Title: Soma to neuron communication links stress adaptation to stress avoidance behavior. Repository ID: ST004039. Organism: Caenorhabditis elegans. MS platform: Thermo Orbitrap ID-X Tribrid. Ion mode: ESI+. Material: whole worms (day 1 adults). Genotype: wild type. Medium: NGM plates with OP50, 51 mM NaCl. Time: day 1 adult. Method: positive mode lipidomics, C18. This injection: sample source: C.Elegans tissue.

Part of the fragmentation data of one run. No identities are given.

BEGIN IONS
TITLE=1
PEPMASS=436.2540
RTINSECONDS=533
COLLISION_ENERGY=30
153.4730 846
82.1700 999
63.3244 790
58.1596 985
53.8424 816
END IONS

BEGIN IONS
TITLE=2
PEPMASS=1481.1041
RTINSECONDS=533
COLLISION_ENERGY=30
792.5523 23
184.0732 999
END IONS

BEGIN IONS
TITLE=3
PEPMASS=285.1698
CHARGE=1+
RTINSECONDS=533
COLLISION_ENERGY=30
170.0301 999
93.0712 900
58.8973 908
END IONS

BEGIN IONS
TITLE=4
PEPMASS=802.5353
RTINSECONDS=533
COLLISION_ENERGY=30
802.5462 127
743.4581 132
709.5571 96
631.4712 249
619.4660 639
584.3793 84
429.4565 99
329.1858 83
184.0731 999
146.9818 551
144.9317 88
86.0964 105
END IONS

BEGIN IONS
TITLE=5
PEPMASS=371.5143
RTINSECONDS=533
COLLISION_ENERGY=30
366.4899 577
271.3663 651
239.3715 607
198.7685 782
129.0543 999
124.0728 654
END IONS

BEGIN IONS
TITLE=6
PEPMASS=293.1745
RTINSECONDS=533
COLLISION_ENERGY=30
114.0431 999
112.7758 900
72.0457 839
END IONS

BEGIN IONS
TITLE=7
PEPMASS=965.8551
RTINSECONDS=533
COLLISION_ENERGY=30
766.6210 863
644.6761 929
414.3481 999
382.3573 874
274.0991 901
262.8109 834
END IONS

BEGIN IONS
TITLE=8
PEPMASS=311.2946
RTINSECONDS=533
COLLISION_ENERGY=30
297.7430 949
79.9263 878
61.0440 951
56.9315 999
END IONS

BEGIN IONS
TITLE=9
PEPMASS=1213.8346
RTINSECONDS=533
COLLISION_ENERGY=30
865.8885 342
772.0302 308
346.8261 269
184.0734 999
END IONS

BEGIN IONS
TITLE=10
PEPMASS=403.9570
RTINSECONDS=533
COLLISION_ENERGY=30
344.8793 620
225.3058 640
139.5706 582
123.0804 999
63.8287 560
52.5406 549
50.0085 600
END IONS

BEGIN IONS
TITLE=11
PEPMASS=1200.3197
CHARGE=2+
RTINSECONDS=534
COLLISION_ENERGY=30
1447.9276 72
815.5432 232
814.5369 168
793.5661 88
792.5481 80
756.4635 138
755.4632 163
632.4732 211
631.4709 318
524.3154 167
352.3813 60
185.0767 70
184.0732 999
END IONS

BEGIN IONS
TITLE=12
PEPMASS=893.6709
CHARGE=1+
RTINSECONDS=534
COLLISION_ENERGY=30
327.6076 349
210.3964 291
184.0740 999
96.6218 320
END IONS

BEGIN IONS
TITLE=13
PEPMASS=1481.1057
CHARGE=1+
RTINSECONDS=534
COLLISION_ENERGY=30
185.0774 51
184.0732 999
END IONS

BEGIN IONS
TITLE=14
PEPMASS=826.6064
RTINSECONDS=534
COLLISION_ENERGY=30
644.5193 31
643.4821 37
309.7769 31
184.0731 999
116.9083 33
END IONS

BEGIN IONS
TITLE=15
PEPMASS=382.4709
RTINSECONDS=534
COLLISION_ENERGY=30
168.8131 881
72.5892 963
66.0473 959
57.7817 999
END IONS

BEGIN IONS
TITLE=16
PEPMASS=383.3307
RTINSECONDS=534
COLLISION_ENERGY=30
383.3271 999
377.8923 210
262.8721 229
221.7748 245
END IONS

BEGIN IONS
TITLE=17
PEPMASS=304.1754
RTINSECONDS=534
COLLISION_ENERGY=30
156.1860 999
108.9480 966
81.0820 956
68.9860 880
END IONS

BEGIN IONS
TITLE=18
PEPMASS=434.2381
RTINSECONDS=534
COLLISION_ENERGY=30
374.0617 999
304.6879 836
109.1007 930
108.9183 969
END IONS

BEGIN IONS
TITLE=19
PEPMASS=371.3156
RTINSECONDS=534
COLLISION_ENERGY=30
129.0545 999
80.0768 448
52.5731 485
END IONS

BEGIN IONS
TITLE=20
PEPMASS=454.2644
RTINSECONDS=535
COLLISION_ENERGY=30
444.6705 768
352.4028 999
286.0059 882
242.1246 847
186.9978 824
56.9730 797
END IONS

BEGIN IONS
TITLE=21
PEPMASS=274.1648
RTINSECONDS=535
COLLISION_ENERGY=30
239.1298 999
193.1218 688
87.2259 546
END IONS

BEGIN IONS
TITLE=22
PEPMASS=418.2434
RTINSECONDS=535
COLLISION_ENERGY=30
316.4508 990
299.8138 814
228.3092 809
137.0842 999
70.7202 881
60.2443 953
END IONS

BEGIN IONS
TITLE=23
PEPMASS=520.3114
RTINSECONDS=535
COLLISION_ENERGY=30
377.2472 984
178.3454 959
152.7243 999
136.0600 935
115.0138 905
64.1236 926
END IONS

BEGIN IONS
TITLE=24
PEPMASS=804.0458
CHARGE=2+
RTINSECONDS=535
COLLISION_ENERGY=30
814.5316 33
755.4664 26
744.4710 48
632.4758 41
631.4705 62
620.4697 79
524.3184 28
490.3223 21
184.0730 999
END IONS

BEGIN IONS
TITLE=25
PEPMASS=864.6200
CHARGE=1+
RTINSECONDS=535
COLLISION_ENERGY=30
341.5472 53
195.8873 50
184.0730 999
END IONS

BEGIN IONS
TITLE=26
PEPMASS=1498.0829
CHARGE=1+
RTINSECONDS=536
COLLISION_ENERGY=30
768.5493 54
730.5433 44
184.0732 999
END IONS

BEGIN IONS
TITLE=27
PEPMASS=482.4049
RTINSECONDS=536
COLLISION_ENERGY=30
379.1368 367
305.2526 343
289.3556 416
283.1766 546
177.1103 440
169.2068 346
159.7963 370
133.0862 955
89.0599 999
END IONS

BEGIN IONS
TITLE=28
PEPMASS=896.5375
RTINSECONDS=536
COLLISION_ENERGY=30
814.5377 355
755.4701 414
631.4681 999
258.0199 207
184.0718 281
146.9814 278
END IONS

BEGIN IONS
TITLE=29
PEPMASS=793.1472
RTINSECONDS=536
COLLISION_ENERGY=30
185.0764 45
184.0732 999
86.0963 36
END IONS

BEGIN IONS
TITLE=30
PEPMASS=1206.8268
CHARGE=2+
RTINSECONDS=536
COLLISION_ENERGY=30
1923.0626 269
476.3296 272
422.5969 246
184.0738 999
174.7362 243
172.1320 280
END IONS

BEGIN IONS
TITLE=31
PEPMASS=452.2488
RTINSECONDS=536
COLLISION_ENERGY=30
422.0346 681
89.0595 999
77.9851 948
74.8908 718
END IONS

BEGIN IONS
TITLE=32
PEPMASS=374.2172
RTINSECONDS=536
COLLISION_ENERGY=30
251.0716 819
215.3665 768
181.7740 719
132.8020 998
111.9675 790
83.5499 999
53.6495 816
END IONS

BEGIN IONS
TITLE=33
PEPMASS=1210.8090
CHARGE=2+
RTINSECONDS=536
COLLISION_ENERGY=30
1380.8547 630
1241.9806 547
917.7509 457
815.5441 476
814.5375 999
756.4564 552
755.4655 680
632.4717 647
631.4672 997
235.7728 422
184.0740 573
166.1725 456
END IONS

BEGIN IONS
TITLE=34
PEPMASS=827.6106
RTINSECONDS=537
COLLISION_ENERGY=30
769.4766 146
657.4871 80
645.4886 498
623.5113 117
185.0771 121
184.0732 999
146.9814 480
END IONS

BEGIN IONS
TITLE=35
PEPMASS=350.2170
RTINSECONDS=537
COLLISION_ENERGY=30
241.7644 891
154.9381 899
63.2022 999
END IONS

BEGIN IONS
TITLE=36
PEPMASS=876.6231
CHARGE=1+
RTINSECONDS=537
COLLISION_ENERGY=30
854.7698 66
506.4214 60
330.6549 58
191.2359 47
184.0731 999
117.1454 47
END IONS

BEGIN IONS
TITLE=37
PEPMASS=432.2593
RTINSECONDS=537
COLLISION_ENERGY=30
279.7353 290
158.1629 276
157.6126 303
88.1121 999
74.6753 256
73.7168 279
72.8002 262
67.6310 277
END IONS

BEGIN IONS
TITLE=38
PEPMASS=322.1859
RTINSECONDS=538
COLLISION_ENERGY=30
305.8296 799
111.0795 937
109.9468 999
68.9545 835
END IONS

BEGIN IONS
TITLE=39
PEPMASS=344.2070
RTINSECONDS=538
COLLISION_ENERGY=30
295.7115 431
130.6615 372
88.1119 999
82.1636 417
62.2964 374
60.5351 399
END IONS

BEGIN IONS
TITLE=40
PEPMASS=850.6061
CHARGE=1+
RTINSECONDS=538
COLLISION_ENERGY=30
792.5515 65
697.7283 21
613.1469 22
437.3723 20
228.9042 23
184.0731 999
184.0520 40
END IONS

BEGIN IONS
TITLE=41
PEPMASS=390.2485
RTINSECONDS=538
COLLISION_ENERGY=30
375.8889 100
270.8662 93
149.0233 999
88.1124 146
71.0853 180
END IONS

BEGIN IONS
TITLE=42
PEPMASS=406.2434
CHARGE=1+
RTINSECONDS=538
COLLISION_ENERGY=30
239.4777 948
122.4443 993
87.1669 999
END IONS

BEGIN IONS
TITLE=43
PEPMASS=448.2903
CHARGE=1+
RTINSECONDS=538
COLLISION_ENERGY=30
406.8366 367
112.0471 352
88.1119 999
57.0329 314
END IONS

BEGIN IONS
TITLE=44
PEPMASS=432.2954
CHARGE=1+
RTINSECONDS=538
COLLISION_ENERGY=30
121.9369 351
107.0776 345
88.1119 999
72.0610 383
52.9878 341
END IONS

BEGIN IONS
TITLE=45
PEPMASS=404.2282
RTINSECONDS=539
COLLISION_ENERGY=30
186.6591 364
131.2714 401
127.5052 410
102.1273 570
88.1123 999
74.7729 477
52.8341 421
52.6340 397
END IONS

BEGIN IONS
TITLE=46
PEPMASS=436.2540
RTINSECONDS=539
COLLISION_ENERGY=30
149.0229 999
133.1268 196
109.1874 188
106.7452 241
72.5736 223
69.1092 205
55.9216 181
END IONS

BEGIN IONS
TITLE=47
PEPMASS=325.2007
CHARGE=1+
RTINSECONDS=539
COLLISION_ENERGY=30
291.3057 878
236.9723 940
171.5857 856
153.9883 893
57.2884 999
END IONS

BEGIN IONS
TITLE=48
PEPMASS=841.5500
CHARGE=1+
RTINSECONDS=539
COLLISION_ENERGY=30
841.5591 123
782.4866 198
658.4879 999
657.4854 250
636.5093 85
625.5214 62
624.1113 67
612.3196 69
570.3111 60
351.2945 69
184.0736 200
146.9817 637
END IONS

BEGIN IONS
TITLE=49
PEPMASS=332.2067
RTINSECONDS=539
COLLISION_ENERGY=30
313.1055 924
253.5630 799
190.0774 999
162.2901 857
161.1539 766
129.2918 897
101.2265 734
99.1846 928
88.5526 857
76.1285 774
71.2571 819
68.6105 896
END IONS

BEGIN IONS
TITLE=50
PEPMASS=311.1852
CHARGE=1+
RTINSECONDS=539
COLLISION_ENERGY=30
229.5284 903
147.0626 853
137.6762 841
69.6488 927
57.7434 999
END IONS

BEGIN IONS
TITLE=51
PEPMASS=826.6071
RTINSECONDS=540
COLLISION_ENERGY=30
643.4743 64
279.2811 36
185.0753 38
184.0730 999
146.9819 43
127.0797 38
END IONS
